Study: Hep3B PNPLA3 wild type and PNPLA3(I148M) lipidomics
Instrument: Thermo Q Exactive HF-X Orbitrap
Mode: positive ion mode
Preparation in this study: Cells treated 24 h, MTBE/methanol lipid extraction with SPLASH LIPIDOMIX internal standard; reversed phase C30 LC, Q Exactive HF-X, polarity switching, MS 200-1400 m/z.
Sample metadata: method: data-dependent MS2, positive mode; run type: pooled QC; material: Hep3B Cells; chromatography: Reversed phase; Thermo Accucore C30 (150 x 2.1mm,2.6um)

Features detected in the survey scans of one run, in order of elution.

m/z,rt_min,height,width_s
258.110,0.86,5.4e5,5
261.131,0.87,1.1e6,6
305.157,0.87,1.9e5,4
226.951,0.88,2.2e5,9
256.175,0.88,2.0e5,11
245.099,0.88,2.0e5,7
414.336,0.89,3.0e5,7
231.120,0.89,2.3e5,6
213.109,0.91,3.9e5,5
243.120,0.92,2.3e5,5
245.136,0.92,2.1e5,6
259.151,0.92,2.1e5,5
201.109,0.92,1.9e5,6
271.151,0.93,2.5e5,6
215.125,0.94,2.1e6,6
257.136,0.94,1.1e6,4
240.180,0.94,4.9e5,8
239.149,0.94,3.7e5,12
398.341,0.95,1.4e6,5
229.141,0.95,1.3e6,5
209.201,0.95,5.5e5,5
233.078,0.95,4.6e5,5
331.208,0.95,4.4e5,5
251.185,0.95,4.1e5,9
225.138,0.95,4.0e5,8
315.177,0.95,4.0e5,5
263.200,0.95,3.5e5,8
224.185,0.95,3.3e5,9
294.154,0.95,2.5e5,8
285.130,0.95,2.1e5,4
315.083,0.95,1.9e5,5
269.136,0.95,1.9e5,5
212.149,0.95,1.9e5,10
301.162,0.95,1.9e5,4
322.185,0.96,1.5e6,8
267.156,0.96,2.1e5,5
207.159,0.98,4.1e5,9
277.128,0.98,3.8e5,8
350.217,0.98,2.2e5,8
296.243,0.98,1.8e5,8
252.217,0.98,3.1e5,9
208.169,0.98,2.0e5,9
261.109,1.01,1.2e6,7
228.196,1.04,2.7e5,9
284.185,1.04,1.8e5,7
338.253,1.11,1.7e5,10
504.276,1.13,1.9e5,9
432.237,1.13,1.5e6,10
489.303,1.13,6.4e5,8
281.138,1.13,2.3e5,10
366.284,1.13,1.8e5,8
474.284,1.14,1.3e6,9
462.275,1.14,4.5e5,9
528.331,1.14,3.9e5,8
460.253,1.14,3.2e5,10
299.182,1.14,2.8e5,9
322.258,1.14,2.1e5,8
488.300,1.17,1.9e6,9
416.214,1.17,1.5e6,10
437.193,1.17,1.3e6,10
453.167,1.17,1.1e6,10
459.248,1.17,9.8e5,10
446.253,1.17,5.8e5,9
225.196,1.17,4.9e5,6
433.241,1.17,4.2e5,9
360.180,1.17,3.8e5,8
514.316,1.17,2.4e5,10
337.104,1.18,5.2e5,8
288.289,1.22,2.4e5,9
313.321,1.30,6.6e5,10
304.299,1.41,1.1e6,9
393.329,1.41,5.3e5,4
306.263,1.41,3.9e5,6
230.248,1.41,2.1e5,6
365.135,1.44,6.4e5,9
322.237,1.44,2.5e5,9
388.211,1.49,8.4e5,9
288.253,1.49,1.8e5,10
280.263,1.55,2.0e5,6
267.172,1.58,3.2e5,9
264.174,1.58,2.1e5,6
324.217,1.67,8.9e5,9
279.159,1.67,5.0e5,8
301.141,1.68,2.6e5,9
468.308,1.73,2.6e5,8
494.324,1.87,5.3e5,10
332.331,1.91,3.0e5,11
502.292,1.93,2.1e5,5
282.279,2.02,1.3e6,5
300.289,2.02,6.8e5,5
482.324,2.11,1.7e5,9
326.378,2.14,2.5e5,12
339.289,2.23,2.1e5,7
688.520,2.44,1.8e5,16
644.494,2.48,2.2e5,19
400.342,2.52,1.8e5,8
600.467,2.54,3.2e5,16
556.441,2.55,4.0e5,9
512.415,2.60,4.2e5,9
518.321,2.61,2.6e5,9
454.292,2.63,1.6e6,6
468.389,2.65,3.3e5,10
424.363,2.68,2.3e5,7
551.380,2.69,3.0e5,8
464.358,2.71,8.2e5,8
492.389,2.71,3.5e5,8
469.313,2.71,1.9e5,8
528.392,2.72,7.6e5,10
487.352,2.77,1.8e6,6
480.308,2.80,1.1e6,7
637.305,2.94,1.8e5,6
510.355,3.20,3.9e5,10
408.293,3.25,2.1e5,9
672.525,3.77,1.8e5,23
628.499,3.81,2.6e5,19
584.472,3.88,3.3e5,17
540.446,3.93,3.8e5,15
546.352,3.98,2.3e5,11
496.420,3.99,3.5e5,15
379.281,4.06,2.5e5,5
482.323,4.07,2.3e6,6
550.386,4.08,3.4e5,10
452.394,4.08,2.0e5,14
431.384,4.53,2.8e5,8
524.370,4.92,3.7e5,2
573.899,4.98,3.7e5,2
379.013,4.98,1.9e5,2
431.384,5.01,1.8e5,12
747.679,5.38,5.8e5,28
452.286,5.39,1.7e5,8
379.013,5.44,2.0e5,2
774.707,5.50,3.3e5,19
723.600,5.50,2.6e5,24
746.676,5.53,1.1e6,28
745.657,5.56,1.7e5,28
504.404,5.77,2.2e5,12
423.329,5.77,2.1e5,11
454.292,5.79,1.4e6,10
435.321,5.79,3.8e5,13
819.516,5.79,2.8e5,9
429.239,5.79,1.2e6,10
798.586,5.79,5.6e5,5
464.373,5.80,2.0e6,11
450.357,5.80,1.3e6,12
422.326,5.80,8.2e5,11
826.618,5.80,4.7e5,10
279.159,5.80,2.4e5,11
209.081,5.80,2.1e5,10
520.435,5.80,1.8e5,11
760.692,6.17,2.0e5,16
723.600,6.21,3.4e5,15
701.618,6.22,1.5e6,17
746.677,6.22,1.3e6,17
681.650,6.22,1.2e6,19
665.597,6.22,5.0e5,18
774.707,6.22,3.2e5,16
745.657,6.22,2.5e5,14
683.607,6.22,2.4e5,15
658.509,6.22,2.4e5,64
482.405,6.28,1.8e5,67
701.618,6.51,1.6e6,74
702.536,6.51,2.1e5,57
665.597,6.52,5.7e5,74
683.607,6.52,2.5e5,74
760.693,6.52,1.9e5,53
723.600,6.56,4.3e5,74
745.656,6.56,3.5e5,48
614.483,6.56,2.8e5,54
703.627,6.58,2.8e5,73
682.653,6.59,5.4e5,70
724.603,6.59,2.3e5,74
681.650,6.64,1.2e6,70
570.457,6.64,2.8e5,247
526.431,6.64,2.5e5,267
441.297,7.06,2.8e5,31
464.373,7.10,8.6e5,29
419.315,7.11,2.9e5,36
775.711,7.12,2.0e5,47
746.677,7.14,1.4e6,57
774.707,7.15,3.8e5,47
338.341,7.29,6.6e5,8
383.399,7.29,2.8e5,8
360.323,7.29,2.1e5,6
884.543,7.51,1.6e6,5
867.516,7.51,4.0e5,5
385.273,7.52,1.0e6,6
886.558,8.32,1.8e5,5
752.522,8.52,1.3e6,12
754.529,8.55,1.7e5,11
717.554,8.62,2.2e5,9
429.372,8.63,1.8e5,7
710.475,8.65,1.7e5,6
812.543,8.78,5.7e5,6
795.516,8.78,1.8e5,6
313.273,8.79,2.5e5,7
736.490,8.82,1.3e6,6
702.650,8.82,4.2e5,22
780.543,8.82,4.0e5,21
597.487,8.83,2.7e5,5
874.543,8.84,1.9e5,5
639.582,8.86,2.2e5,23
657.592,8.89,3.4e5,23
843.513,8.92,5.0e5,9
865.495,8.92,2.1e5,6
702.505,8.93,2.7e5,14
867.593,8.94,2.8e5,5
385.273,8.96,2.0e6,9
821.532,8.96,1.8e6,8
803.521,8.96,2.7e5,9
339.289,8.96,2.2e6,9
866.589,8.96,4.9e5,6
844.517,8.96,2.3e5,8
623.502,8.97,4.9e5,5
900.558,8.97,4.1e5,6
782.496,9.01,3.1e5,8
311.258,9.11,2.9e5,18
702.651,9.11,3.1e5,29
639.582,9.11,1.8e5,29
764.543,9.12,4.0e5,16
657.592,9.12,2.8e5,36
778.537,9.16,2.5e6,12
700.488,9.22,2.7e5,12
723.540,9.22,4.5e5,9
747.516,9.23,2.0e5,16
736.490,9.27,1.5e6,6
814.558,9.27,2.6e5,9
780.529,9.31,1.7e5,2
854.568,9.33,5.1e5,11
766.537,9.34,7.0e5,12
840.573,9.36,3.0e5,9
727.507,9.42,2.3e5,19
900.558,9.43,1.1e6,5
791.560,9.43,2.7e5,7
773.531,9.43,2.3e5,9
623.502,9.44,1.3e6,5
883.532,9.44,3.9e5,5
707.531,9.44,3.7e5,20
337.273,9.44,3.3e5,10
621.487,9.45,3.4e5,7
726.504,9.46,5.3e5,19
790.557,9.46,5.0e5,9
792.553,9.46,6.2e5,13
710.014,9.46,1.9e5,17
699.093,9.46,1.9e5,18
662.475,9.50,3.6e5,8
909.547,9.54,2.5e5,6
704.579,9.54,1.8e5,15
926.574,9.57,6.9e5,7
649.518,9.57,6.5e5,9
751.509,9.57,2.1e5,6
677.558,9.58,3.1e5,9
750.506,9.60,4.2e5,7
808.511,9.61,2.9e6,8
623.503,9.62,4.6e5,8
566.418,9.62,2.4e5,7
712.490,9.64,1.2e6,7
571.473,9.65,1.7e5,7
547.471,9.67,1.9e5,7
830.568,9.68,7.9e5,18
688.490,9.69,9.5e5,7
728.522,9.71,5.6e5,15
834.527,9.72,2.1e6,9
836.533,9.72,3.6e5,8
924.269,9.72,2.0e5,4
835.530,9.74,1.2e6,9
729.525,9.74,3.0e5,14
753.522,9.77,3.2e5,20
859.532,9.77,2.2e6,5
881.513,9.77,4.6e5,5
1040.672,9.77,2.5e5,6
1244.782,9.79,3.5e5,6
788.521,9.80,5.8e5,8
598.490,9.80,3.6e5,7
692.567,9.80,2.2e5,8
1227.756,9.81,8.1e5,7
523.471,9.81,1.9e5,6
750.563,9.81,1.8e5,11
752.519,9.81,6.8e5,20
597.487,9.82,8.6e5,6
711.540,9.82,2.5e5,10
783.563,9.83,3.3e5,17
856.584,9.85,8.3e5,10
816.573,9.85,1.9e5,12
387.289,9.85,1.9e5,7
339.289,9.86,5.3e5,13
823.547,9.86,1.7e5,5
840.573,9.87,4.1e5,10
929.512,9.88,2.6e5,4
907.530,9.89,8.3e5,6
852.559,9.90,4.6e5,7
930.605,9.91,6.5e5,7
1787.115,9.91,2.2e5,5
764.520,9.92,4.4e5,6
793.556,9.93,4.6e5,13
792.552,9.97,8.4e5,15
742.537,9.97,2.1e5,41
734.496,9.98,2.0e6,11
549.487,9.98,1.3e6,14
721.501,9.98,1.9e5,8
928.590,10.00,2.6e5,8
719.570,10.00,2.2e5,9
651.534,10.00,3.0e5,8
573.487,10.04,2.2e5,6
714.506,10.04,1.5e6,8
601.518,10.07,5.0e5,8
750.507,10.09,8.7e5,7
878.574,10.09,3.6e5,7
818.568,10.10,9.0e5,11
715.573,10.10,5.1e5,10
575.503,10.11,1.1e6,17
832.509,10.11,2.0e5,5
834.583,10.12,2.5e5,9
760.512,10.13,1.7e6,10
786.957,10.13,1.1e6,10
774.226,10.13,1.1e6,10
1560.099,10.13,7.4e5,8
787.974,10.13,5.7e5,8
775.217,10.13,5.3e5,9
576.506,10.13,5.3e5,15
882.599,10.13,3.0e5,10
824.590,10.13,2.8e5,11
716.579,10.13,1.9e5,7
802.534,10.14,2.6e6,12
214.627,10.14,1.8e5,6
781.641,10.15,3.5e5,10
818.508,10.16,2.7e5,9
1563.109,10.16,2.3e5,6
1586.113,10.17,3.4e5,7
1041.702,10.18,6.2e5,7
837.545,10.18,4.4e5,5
1588.121,10.18,1.7e5,7
1006.667,10.19,4.9e5,9
520.508,10.19,4.7e5,6
302.795,10.19,2.0e5,9
836.543,10.20,5.1e5,8
1587.117,10.20,3.8e5,7
1046.658,10.20,2.9e5,7
814.559,10.22,2.0e5,7
776.521,10.23,1.1e6,7
688.520,10.24,1.7e5,13
573.899,10.25,1.8e5,7
828.550,10.26,9.2e5,11
782.475,10.27,2.0e5,7
720.544,10.28,1.2e6,23
570.546,10.28,6.6e5,5
786.529,10.28,5.3e5,6
1518.052,10.28,4.2e5,7
799.921,10.28,3.3e5,12
813.298,10.28,3.2e5,12
1495.056,10.28,1.8e5,6
842.588,10.28,1.7e5,12
1544.068,10.29,3.9e5,7
760.485,10.29,3.3e5,5
664.526,10.29,3.1e5,12
759.562,10.29,3.0e5,36
847.601,10.29,3.0e5,5
214.622,10.29,2.6e5,10
1476.005,10.30,4.1e5,5
744.400,10.30,2.6e5,6
598.490,10.31,1.3e6,7
840.574,10.31,3.7e5,6
721.547,10.31,2.4e5,21
1502.020,10.31,4.1e5,6
214.618,10.31,2.3e5,3
866.589,10.31,2.2e5,7
385.273,10.31,2.0e5,7
676.490,10.34,1.7e5,9
1571.085,10.35,1.8e5,9
749.532,10.36,5.2e5,12
716.665,10.36,3.9e5,14
708.609,10.36,2.2e5,12
878.574,10.37,6.3e5,5
601.518,10.38,1.1e6,7
313.273,10.38,8.7e5,11
766.560,10.38,7.3e5,11
1570.081,10.38,2.1e5,9
745.700,10.39,3.1e5,15
861.547,10.39,2.8e5,6
1521.068,10.39,1.7e5,13
1528.036,10.40,6.4e5,5
758.387,10.40,3.1e5,8
770.731,10.40,3.0e5,7
775.710,10.40,2.4e5,15
750.535,10.40,1.9e5,9
786.500,10.41,5.5e5,8
1050.692,10.41,1.7e5,8
668.616,10.42,1.2e6,15
688.490,10.42,1.7e5,13
702.650,10.42,5.6e5,16
1539.061,10.42,2.9e5,7
667.613,10.44,2.8e6,15
625.518,10.44,1.8e6,6
758.712,10.44,1.7e6,14
492.477,10.44,6.7e5,8
744.697,10.44,5.4e5,15
727.670,10.44,3.9e5,13
798.744,10.44,3.3e5,8
510.488,10.44,2.9e5,7
731.685,10.45,2.4e6,15
902.574,10.45,1.4e6,6
